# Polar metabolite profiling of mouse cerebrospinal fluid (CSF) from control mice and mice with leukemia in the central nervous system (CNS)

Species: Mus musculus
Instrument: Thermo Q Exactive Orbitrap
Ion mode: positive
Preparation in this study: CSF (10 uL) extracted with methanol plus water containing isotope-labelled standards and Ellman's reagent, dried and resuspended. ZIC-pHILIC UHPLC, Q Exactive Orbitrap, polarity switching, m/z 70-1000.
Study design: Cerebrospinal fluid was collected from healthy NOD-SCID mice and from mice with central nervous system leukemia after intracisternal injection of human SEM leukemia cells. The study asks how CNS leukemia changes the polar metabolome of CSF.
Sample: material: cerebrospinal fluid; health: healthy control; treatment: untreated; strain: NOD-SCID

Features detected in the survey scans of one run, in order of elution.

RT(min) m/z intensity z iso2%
5.29 205.070 2.3e5 - -
5.32 137.071 2.1e6 - -
5.32 173.086 6.2e5 - -
5.32 544.032 3.7e5 - -
5.35 174.089 7.5e5 - -
5.35 140.070 4.3e5 - -
5.35 108.068 2.7e5 - -
5.37 86.060 1.6e6 - -
5.37 86.096 1.4e6 - -
5.37 212.139 1.3e6 1 -
5.37 173.100 8.7e5 - -
5.37 175.071 7.1e5 - -
5.37 195.113 6.7e5 - -
5.37 243.060 6.1e5 - -
5.37 173.098 4.7e5 - -
5.37 329.114 4.1e5 1 -
5.37 185.164 3.2e5 - -
5.37 216.134 2.9e5 - -
5.37 173.030 2.2e5 - -
5.40 252.107 5.0e5 - -
5.40 173.102 3.1e5 - -
5.45 102.066 2.6e6 1 -
5.45 134.117 4.0e5 - -
5.48 413.982 8.2e5 - -
5.48 413.968 3.8e5 - -
5.48 348.108 2.1e5 - -
5.51 378.968 1.2e6 1 -
5.51 89.997 7.4e5 - -
5.51 142.159 6.8e5 - -
5.51 89.995 6.0e5 - -
5.51 442.036 5.9e5 - -
5.51 265.175 4.6e5 - -
5.51 168.011 4.4e5 - -
5.51 192.076 4.0e5 - -
5.51 351.009 2.8e5 - -
5.51 396.978 2.4e5 - -
5.51 90.108 2.2e5 - -
5.51 103.500 1.8e5 - -
5.53 102.128 1.1e6 - -
5.53 414.028 7.8e5 - -
